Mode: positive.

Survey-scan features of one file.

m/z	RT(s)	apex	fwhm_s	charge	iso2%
768.539	149	2.9e3	2	-	-
507.599	149	2.4e3	3	-	-
520.241	150	1.2e4	3	3	-
174.021	150	1.1e4	3	-	-
779.855	150	6.1e3	2	2	-
532.889	150	3.2e3	3	3	-
213.983	150	2.9e3	2	-	-
514.916	150	2.9e3	3	3	-
507.593	150	2.6e3	3	3	-
760.880	150	1.3e4	3	2	-
197.172	150	1.1e4	47	-	-
771.867	150	4.2e3	3	2	-
505.263	150	2.8e3	2	3	-
279.092	150	6.2e3	10	-	-
439.250	150	4.2e3	2	-	-
268.656	150	3.2e3	2	-	-
545.873	150	2.4e3	2	-	-
280.099	151	7.6e3	1	-	-
151.035	151	7.3e3	38	-	-
88.022	151	6.1e3	1	-	-
368.848	151	4.7e3	2	-	-
100.111	151	3.9e3	2	-	-
229.143	151	3.0e3	10	-	-
361.870	151	2.5e3	2	-	-
167.012	151	1.7e4	85	-	-
585.375	151	1.2e4	2	1	-
239.966	151	8.2e3	41	-	-
120.080	151	5.1e3	3	-	-
129.978	151	3.4e3	4	-	-
167.548	151	2.9e3	116	-	-
255.945	152	1.9e4	12	1	-
169.045	152	6.3e3	93	-	-
395.238	152	2.8e3	2	-	-
301.075	152	2.5e3	6	-	-
457.109	152	2.4e3	3	-	-
765.367	152	4.6e3	2	1	-
165.046	152	3.9e3	72	-	-
523.233	152	3.4e3	2	3	-
383.187	152	3.4e3	2	-	-
230.889	152	2.6e3	63	-	-
295.128	152	5.4e3	2	-	-
396.871	153	9.2e3	2	3	-
272.933	153	8.1e3	36	-	-
820.901	153	6.4e3	3	2	-
560.256	153	5.7e3	3	3	-
594.801	153	3.0e3	2	2	-
130.158	153	1.1e4	2	-	-
263.138	153	4.0e3	3	-	-
839.876	153	3.0e3	2	2	-
327.200	153	1.5e4	2	1	-
344.227	153	1.1e4	2	-	-
365.156	153	2.9e3	2	-	-
186.035	153	2.8e3	65	-	-
585.291	154	2.4e3	3	-	-
637.310	154	2.9e3	2	3	-
653.323	154	1.2e4	2	1	9
346.140	154	5.3e3	2	2	-
147.090	154	4.4e3	3	-	-
258.130	154	2.5e3	3	-	-
463.908	155	2.6e3	2	3	-
547.759	155	2.5e3	3	2	-
372.721	155	2.5e3	3	-	-
358.197	155	5.3e3	2	-	-
526.048	155	3.5e3	2	2	-
492.254	155	3.1e3	2	-	-
472.289	155	9.6e3	3	2	-
559.356	155	5.0e3	2	-	-
526.040	155	3.1e3	3	2	-
271.913	155	2.8e3	2	-	-
154.003	155	2.4e3	84	-	-
246.170	156	1.4e4	2	-	-
274.965	156	3.4e3	4	-	-
494.273	156	2.6e3	2	2	-
578.799	156	2.5e3	3	-	-
718.926	156	3.4e3	3	-	-
719.070	156	3.1e3	3	-	-
583.281	156	2.9e3	2	2	-
629.318	156	2.8e3	2	-	-
629.189	156	2.4e3	2	-	-
770.736	156	1.0e4	2	-	-
924.876	156	4.1e3	3	-	-
770.402	156	3.6e3	3	1	-
719.215	156	3.1e3	3	-	-
572.300	156	2.7e3	3	3	-
493.220	156	2.5e3	4	-	-
709.651	156	1.7e4	3	1	-
993.503	156	1.6e4	2	1	-
710.510	156	1.4e4	2	-	-
621.573	156	1.4e4	2	-	-
621.196	156	1.3e4	3	2	-
827.757	156	1.2e4	3	-	-
993.306	156	1.1e4	2	1	-
660.775	156	1.0e4	2	-	-
660.920	156	9.8e3	2	-	-
660.638	156	8.5e3	2	-	-
834.415	156	8.0e3	2	3	-
770.567	156	7.9e3	2	3	-
578.303	156	6.8e3	2	-	-
771.068	156	6.7e3	2	-	-
661.060	156	6.7e3	2	-	-
621.072	156	6.1e3	2	-	-
452.730	156	5.9e3	3	2	-
578.429	156	5.5e3	3	-	-
679.069	156	4.7e3	2	-	-
715.498	156	4.6e3	2	-	-
661.205	156	4.6e3	2	-	-
305.156	156	4.6e3	3	2	-
578.175	156	4.4e3	2	2	-
792.072	156	4.0e3	3	3	-
578.557	156	3.9e3	2	-	-
924.675	156	3.8e3	3	-	-
660.489	156	3.7e3	2	-	-
679.353	156	3.7e3	3	-	-
791.915	156	3.4e3	2	3	-
282.907	156	3.4e3	15	-	-
924.477	156	3.1e3	3	-	-
715.213	156	3.0e3	3	-	-
695.075	156	2.6e3	2	-	-
694.926	156	2.5e3	2	-	-
715.799	156	2.5e3	2	-	-
831.752	156	2.4e3	2	3	-
993.703	157	1.4e4	2	-	-
827.749	157	1.1e4	2	-	-
828.758	157	1.0e4	2	-	-
993.904	157	1.0e4	2	-	-
448.189	157	8.0e3	3	3	-
994.103	157	6.9e3	2	-	-
834.243	157	5.5e3	3	3	-
715.356	157	5.3e3	3	-	-
679.211	157	5.1e3	2	-	-
621.818	157	4.0e3	3	-	-
792.079	157	4.0e3	2	3	-
671.065	157	3.9e3	2	-	-
670.922	157	3.8e3	2	-	-
782.572	157	3.7e3	2	-	-
678.922	157	3.6e3	2	-	-
715.643	157	3.5e3	3	-	-
670.776	157	2.9e3	2	-	-
749.395	157	2.8e3	2	-	-
661.343	157	2.6e3	3	-	-
642.481	157	2.5e3	2	-	-
671.211	157	2.5e3	2	-	-
831.916	157	2.4e3	2	-	-
671.778	157	4.0e3	2	2	-
993.104	157	3.8e3	3	-	-
573.759	157	3.4e3	2	-	-
749.560	157	2.4e3	3	-	-
392.187	157	8.9e3	2	2	-
373.214	157	6.8e3	2	2	-
494.949	157	5.9e3	3	3	-
609.279	157	3.7e3	3	2	-
261.795	157	3.0e3	2	-	-
409.212	157	2.5e3	3	-	-
520.306	158	7.6e3	2	-	-
520.708	158	6.2e3	3	-	-
650.380	158	5.9e3	3	2	-
574.695	158	5.0e3	2	-	-
650.627	158	4.8e3	2	-	-
442.590	158	4.4e3	2	-	-
574.294	158	3.9e3	2	-	-
384.205	158	3.6e3	2	2	-
520.908	158	3.4e3	2	-	-
605.831	158	2.4e3	2	-	-
520.506	158	9.3e3	2	-	-
574.496	158	6.5e3	3	-	-
456.850	158	6.0e3	3	-	-
570.806	158	4.3e3	2	-	-
457.047	158	4.2e3	2	-	-
574.898	158	3.3e3	2	-	-
343.231	158	3.3e3	2	2	-
570.555	158	3.3e3	2	2	-
717.861	158	3.1e3	2	2	-
718.113	158	2.5e3	2	-	-
456.646	158	5.8e3	2	-	-
733.847	158	3.3e3	2	2	-
457.250	158	2.4e3	2	-	-
677.498	159	2.6e3	2	-	-
677.349	159	2.4e3	3	-	-
190.089	159	6.1e3	2	-	-
373.150	159	4.9e3	2	-	-
346.197	159	2.9e3	3	3	-
177.137	159	2.9e3	6	-	-
362.244	159	2.4e3	2	-	-
393.209	160	1.5e4	2	1	-
388.254	160	1.3e4	2	1	-
371.224	160	7.4e3	3	-	-
241.995	160	2.6e3	2	-	-
256.951	160	2.5e3	6	-	-
519.765	160	7.7e3	2	-	-
593.905	160	7.5e3	2	-	-
594.106	160	6.5e3	2	-	-
594.305	160	4.2e3	3	-	-
593.528	160	3.4e3	3	-	-
742.132	160	3.3e3	3	2	-
494.268	160	4.9e3	3	-	-
593.708	160	4.7e3	2	-	-
494.019	160	4.0e3	2	2	-
491.255	160	3.0e3	2	2	-
706.365	160	2.9e3	2	-	-
617.952	160	2.8e3	2	-	-
271.913	160	2.7e3	4	-	-
823.593	160	2.6e3	2	2	-
705.943	160	2.4e3	2	-	-
699.104	161	7.7e3	2	2	-
667.093	161	7.6e3	2	2	-
666.842	161	5.5e3	2	2	-
687.320	161	4.8e3	2	-	-
706.226	161	2.9e3	2	-	-
368.699	161	2.8e3	2	-	-
658.357	161	2.7e3	2	3	-
699.355	161	1.1e4	2	2	-
215.125	161	1.0e4	5	-	-
377.145	161	4.9e3	3	-	-
387.154	161	3.7e3	2	-	-
165.048	161	3.2e3	2	-	-
145.001	161	2.9e3	40	-	-
399.126	161	2.9e3	2	-	-
129.979	161	2.8e3	3	-	-
543.615	161	1.4e4	2	3	-
328.158	161	7.2e3	2	2	-
556.264	161	3.4e3	2	3	-
336.194	161	3.2e3	3	1	-
814.914	161	2.9e3	2	2	-
273.190	161	2.6e3	2	-	-
605.811	161	2.4e3	2	-	-
417.451	162	2.8e3	2	2	-
541.281	162	3.8e3	3	2	-
506.623	162	3.6e3	3	3	-
246.170	162	3.3e3	2	-	-
830.198	162	2.9e3	3	-	-
258.130	162	2.5e3	4	-	-
758.575	162	1.6e4	2	1	-
948.963	162	1.4e4	3	-	-
147.091	162	1.0e4	4	1	-
766.563	162	9.3e3	3	-	-
766.359	162	8.3e3	2	1	-
766.762	162	7.6e3	2	-	-
957.948	162	6.3e3	2	-	-
957.698	162	6.0e3	2	2	-
787.369	162	5.6e3	2	2	-
330.204	162	4.2e3	2	-	-
787.122	162	3.7e3	2	2	-
766.164	162	3.4e3	2	-	-
830.395	162	3.4e3	3	-	-
623.249	162	3.2e3	3	-	-
958.452	162	3.2e3	2	-	-
953.954	162	3.0e3	3	-	-
393.756	162	2.9e3	2	2	-
630.101	162	2.8e3	2	-	-
774.152	162	2.4e3	3	-	-
638.965	162	2.4e3	2	-	-
947.959	163	9.1e3	2	-	-
766.962	163	5.0e3	3	-	-
504.582	163	4.4e3	4	-	-
767.165	163	2.8e3	2	-	-
793.183	163	2.7e3	2	-	-
793.378	163	2.5e3	3	-	-
755.368	163	2.5e3	2	-	-
830.598	163	2.5e3	3	-	-
822.436	163	2.5e3	2	-	-
749.373	163	1.9e4	2	2	-
749.122	163	1.1e4	2	2	-
998.826	163	4.7e3	2	-	-
361.121	163	3.7e3	2	-	-
566.776	163	3.7e3	6	-	-
583.901	163	3.6e3	2	-	-
583.698	163	3.6e3	2	-	-
486.582	163	3.3e3	2	3	-
486.754	163	3.0e3	2	-	-
465.922	163	2.6e3	2	-	-
516.306	164	4.9e3	2	2	-
320.722	164	3.5e3	2	-	-
218.974	164	2.9e3	33	-	-
583.498	164	2.6e3	2	-	-
491.932	164	1.4e4	2	3	-
737.391	164	7.1e3	2	2	-
334.138	164	4.6e3	3	-	-
504.916	164	3.4e3	4	-	-
274.965	164	3.6e3	21	-	-
622.800	164	2.8e3	2	-	-
500.769	164	2.5e3	3	-	-
637.312	165	1.2e4	2	3	-
478.989	165	5.4e3	2	-	-
487.973	165	3.6e3	2	-	-
487.726	165	3.6e3	3	2	-
506.272	165	3.3e3	3	-	-
394.877	165	3.0e3	2	-	-
649.962	165	2.4e3	3	3	-
415.254	165	4.1e3	3	-	-
432.279	165	1.7e4	2	1	-
538.783	165	1.4e4	2	2	-
538.529	165	1.3e4	2	2	-
437.236	165	1.1e4	2	1	-
400.583	165	4.6e3	2	3	-
431.229	165	4.2e3	2	-	-
717.708	165	3.7e3	3	3	-
465.252	165	3.0e3	2	2	-
431.427	165	2.6e3	3	-	-
263.138	166	9.9e3	3	1	-
300.198	166	5.6e3	3	2	-
360.237	166	5.1e3	3	-	-
431.026	166	3.4e3	2	-	-
717.695	166	3.3e3	2	3	-
241.995	166	2.6e3	7	-	-
195.957	166	2.4e3	6	-	-
343.127	166	1.7e4	2	1	7
599.388	166	1.6e4	2	1	7
343.539	166	1.1e4	3	3	-
514.802	166	5.0e3	3	2	-
526.065	166	3.8e3	2	-	-
282.907	166	3.5e3	5	-	-
525.665	166	3.2e3	3	-	-
271.916	166	2.8e3	5	-	-
657.077	166	2.6e3	2	-	-
650.630	166	4.6e3	3	-	-
525.867	166	4.2e3	2	-	-
215.092	166	3.9e3	30	-	-
456.490	166	3.1e3	3	-	-
650.380	166	3.0e3	2	2	-
397.225	167	5.9e3	2	2	-
456.237	167	3.5e3	3	2	-
456.483	167	2.5e3	2	-	-
442.924	167	1.4e4	2	3	-
663.886	167	9.0e3	2	2	-
344.874	167	3.4e3	118	-	-
455.576	167	2.9e3	2	3	-
562.054	167	2.9e3	2	-	-
245.914	167	2.4e3	14	-	-
236.070	167	2.5e3	2	-	-
437.253	167	2.4e3	1	-	-
239.969	168	8.0e3	4	-	-
282.903	168	3.3e3	7	-	-
420.762	168	2.9e3	2	2	-
236.999	168	2.7e3	6	-	-
462.254	168	1.3e4	2	-	-
472.775	168	6.2e3	2	2	-
409.198	168	3.5e3	2	-	-
670.897	168	3.1e3	3	2	-
592.279	168	2.4e3	3	-	-
255.945	169	1.8e4	40	-	-
236.073	169	2.8e3	12	-	-
476.305	170	1.3e4	2	1	-
481.259	170	7.1e3	2	-	-
629.641	170	2.7e3	3	3	-
156.041	170	4.6e3	119	-	-
498.945	170	3.9e3	2	3	-
747.910	170	2.7e3	2	-	-
218.974	171	2.7e3	9	-	-
256.954	171	2.4e3	4	-	-
645.313	171	4.8e3	3	2	-
375.138	171	3.9e3	2	-	-
129.979	171	3.2e3	28	-	-
230.209	172	4.3e3	3	-	-
590.302	172	3.3e3	2	-	-
594.943	172	5.5e3	2	3	-
538.278	172	5.2e3	2	2	-
538.526	172	5.2e3	3	2	-
485.799	172	3.5e3	2	2	-
598.803	172	2.6e3	4	2	-
578.253	172	7.9e3	3	3	-
847.899	172	6.9e3	3	2	-
433.941	172	6.4e3	2	-	-
594.615	172	6.1e3	2	3	-
434.193	172	6.0e3	3	-	-
554.265	172	3.0e3	3	3	-
501.604	172	3.6e3	2	3	-
416.227	172	3.4e3	2	-	-
393.200	173	1.1e4	3	2	-
393.452	173	1.1e4	2	-	-
523.934	173	7.2e3	2	3	-
360.187	173	4.5e3	2	3	-
539.778	173	4.4e3	3	2	-
165.046	173	4.1e3	73	-	-
516.314	173	6.8e3	2	-	-
637.868	173	3.0e3	3	2	-
261.038	173	2.6e3	3	-	-
502.269	173	2.5e3	2	-	-
681.378	174	5.8e3	2	2	-
520.331	174	8.6e3	2	-	-
462.744	174	5.8e3	2	-	-
434.230	174	3.6e3	2	-	-
445.007	174	3.5e3	2	2	-
445.256	174	3.3e3	2	-	-
525.286	175	4.5e3	2	-	-
445.261	175	3.6e3	3	-	-
224.072	175	3.3e3	2	-	-
256.954	175	2.6e3	6	-	-
271.916	175	2.5e3	3	-	-
304.210	176	5.1e3	2	-	-
389.200	176	3.8e3	2	3	-
583.293	176	3.3e3	3	2	-
301.076	176	2.6e3	23	-	-
536.320	176	2.6e3	2	2	-
400.239	177	8.6e3	2	3	-
610.842	177	5.1e3	2	2	-
618.819	177	2.9e3	3	2	-
257.979	177	7.3e3	3	-	-
412.877	177	5.4e3	2	3	-
514.802	177	3.6e3	3	2	-
571.331	178	8.7e3	3	2	-
